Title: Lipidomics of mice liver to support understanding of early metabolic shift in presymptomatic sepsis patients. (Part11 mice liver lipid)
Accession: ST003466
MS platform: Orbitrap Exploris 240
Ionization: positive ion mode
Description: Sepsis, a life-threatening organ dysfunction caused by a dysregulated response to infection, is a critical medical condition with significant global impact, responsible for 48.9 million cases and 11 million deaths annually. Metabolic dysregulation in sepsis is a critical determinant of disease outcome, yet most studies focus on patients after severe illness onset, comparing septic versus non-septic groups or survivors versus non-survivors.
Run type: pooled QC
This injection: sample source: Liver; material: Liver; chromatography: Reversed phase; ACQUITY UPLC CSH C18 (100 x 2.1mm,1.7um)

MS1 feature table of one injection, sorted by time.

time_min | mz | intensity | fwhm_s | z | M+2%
14.85 | 1428.350 | 6.0e5 | 5 | - | -
14.85 | 438.379 | 3.7e5 | 121 | - | -
14.85 | 285.010 | 3.6e5 | 5 | - | -
14.87 | 299.062 | 6.3e5 | 6 | - | -
14.87 | 1204.348 | 5.7e5 | 4 | 1 | -
14.87 | 916.254 | 5.7e5 | 4 | 2 | -
14.87 | 445.120 | 5.5e5 | 7 | 1 | -
14.88 | 1278.332 | 3.5e6 | 4 | 1 | -
14.88 | 1335.396 | 1.8e6 | 3 | - | -
14.88 | 1334.394 | 1.2e6 | 3 | - | -
14.88 | 1037.341 | 9.1e5 | 4 | 1 | 52
14.88 | 1036.341 | 7.9e5 | 3 | - | -
14.88 | 1482.383 | 6.9e5 | 3 | 1 | 75
14.88 | 359.029 | 6.3e5 | 6 | - | -
14.88 | 355.070 | 5.0e5 | 7 | - | -
14.88 | 1481.382 | 4.0e5 | 3 | - | -
14.89 | 1412.371 | 8.4e5 | 10 | - | -
14.90 | 672.627 | 5.0e6 | 4 | 1 | 14
14.90 | 632.634 | 1.7e6 | 4 | 1 | 16
14.90 | 723.734 | 1.3e6 | 4 | 1 | 18
14.90 | 1416.375 | 6.7e5 | 8 | 1 | -
14.90 | 1294.364 | 6.3e5 | 3 | 1 | -
14.90 | 688.600 | 5.6e5 | 4 | 1 | -
14.91 | 1159.363 | 6.1e5 | 4 | 1 | 49
14.91 | 1158.362 | 4.5e5 | 4 | - | -
14.92 | 964.338 | 3.8e6 | 4 | 1 | 82
14.92 | 918.303 | 3.7e5 | 3 | 1 | 89
14.93 | 745.657 | 1.1e6 | 5 | 1 | -
14.93 | 732.617 | 9.2e5 | 7 | 1 | 14
14.93 | 1336.247 | 4.1e5 | 4 | 1 | 90
14.93 | 788.677 | 3.8e5 | 21 | 1 | -
14.94 | 1364.279 | 2.7e6 | 5 | 1 | -
14.94 | 759.673 | 1.3e6 | 9 | 1 | -
14.94 | 738.549 | 1.1e6 | 24 | 1 | 25
14.94 | 800.716 | 4.9e5 | 7 | 1 | -
14.94 | 786.701 | 4.5e5 | 6 | 1 | -
14.94 | 753.546 | 3.8e5 | 8 | 1 | -
14.95 | 1203.392 | 4.8e5 | 4 | 1 | 53
14.96 | 1147.327 | 2.3e6 | 5 | 1 | 64
14.96 | 1146.326 | 2.0e6 | 5 | - | -
14.96 | 812.655 | 1.6e6 | 3 | - | -
14.96 | 817.610 | 1.2e6 | 4 | - | -
14.96 | 833.583 | 9.2e5 | 4 | 1 | 25
14.96 | 1341.298 | 6.5e5 | 7 | - | -
14.96 | 1338.305 | 4.9e5 | 6 | - | -
14.96 | 1202.391 | 3.7e5 | 4 | - | -
14.97 | 1398.266 | 2.9e6 | 17 | 1 | -
14.97 | 1339.303 | 6.7e5 | 6 | - | -
14.99 | 1274.429 | 6.4e5 | 4 | 1 | -
14.99 | 1247.395 | 3.8e5 | 3 | 1 | 60
15.00 | 1446.401 | 1.9e6 | 5 | - | -
15.00 | 1382.399 | 5.7e5 | 3 | 1 | -
15.03 | 953.765 | 2.0e6 | 4 | 2 | -
15.03 | 1405.261 | 4.4e5 | 16 | 1 | -
15.04 | 1040.282 | 1.4e6 | 3 | 1 | 85
15.04 | 953.262 | 9.4e5 | 4 | - | -
15.04 | 1138.443 | 6.5e5 | 4 | 1 | 91
15.05 | 1454.329 | 8.9e5 | 17 | 1 | -
15.05 | 1300.342 | 5.2e5 | 9 | 1 | -
15.06 | 1364.436 | 1.9e6 | 3 | 1 | -
15.06 | 1378.449 | 1.2e6 | 3 | 1 | -
15.06 | 1337.243 | 7.9e5 | 3 | 1 | 63
15.06 | 1336.625 | 5.8e5 | 3 | 1 | -
15.06 | 203.086 | 5.2e5 | 5 | - | -
15.06 | 299.062 | 5.0e5 | 5 | - | -
15.06 | 359.029 | 4.6e5 | 5 | - | -
15.06 | 1377.444 | 4.3e5 | 5 | - | -
15.06 | 355.070 | 4.0e5 | 4 | - | -
15.06 | 1337.582 | 3.8e5 | 4 | 1 | -
15.07 | 202.078 | 2.3e6 | 5 | 1 | -
15.07 | 840.686 | 2.1e6 | 5 | 1 | 24
15.07 | 795.628 | 1.4e6 | 5 | 1 | 29
15.07 | 804.235 | 1.3e6 | 4 | 2 | -
15.07 | 1296.350 | 8.8e5 | 11 | 1 | 103
15.07 | 1336.201 | 6.7e5 | 3 | 1 | -
15.07 | 1260.329 | 5.1e5 | 3 | 1 | 56
15.07 | 1363.429 | 3.5e5 | 4 | - | -
15.08 | 833.584 | 2.8e6 | 5 | 1 | 25
15.08 | 868.717 | 2.2e6 | 5 | 1 | 26
15.08 | 1339.310 | 2.0e6 | 8 | 1 | 62
15.08 | 854.702 | 1.9e6 | 5 | 1 | 18
15.08 | 920.312 | 5.2e5 | 4 | 1 | 78
15.08 | 1394.376 | 3.7e5 | 7 | - | -
15.08 | 1322.388 | 3.5e5 | 3 | 1 | 104
15.10 | 1299.346 | 6.5e5 | 10 | - | -
15.10 | 1395.371 | 6.2e5 | 6 | 1 | 74
15.11 | 1352.346 | 2.0e6 | 3 | 1 | -
15.11 | 1408.415 | 5.7e5 | 3 | 1 | -
15.11 | 1279.364 | 4.5e5 | 3 | 1 | 70
15.13 | 1248.250 | 2.1e6 | 6 | 1 | -
15.16 | 1054.297 | 4.8e6 | 4 | 1 | 99
15.16 | 1110.361 | 6.3e5 | 4 | 1 | 105
15.17 | 1440.991 | 1.6e6 | 5 | 1 | 38
15.17 | 1489.320 | 6.4e5 | 33 | 1 | 96
15.17 | 1445.945 | 5.2e5 | 5 | 1 | 37
15.17 | 1488.318 | 4.3e5 | 23 | - | -
15.18 | 708.512 | 3.7e5 | 29 | 1 | -
15.20 | 1039.357 | 2.3e6 | 3 | 1 | 53
15.20 | 1038.357 | 2.2e6 | 3 | - | -
15.20 | 744.654 | 2.0e6 | 6 | 1 | 18
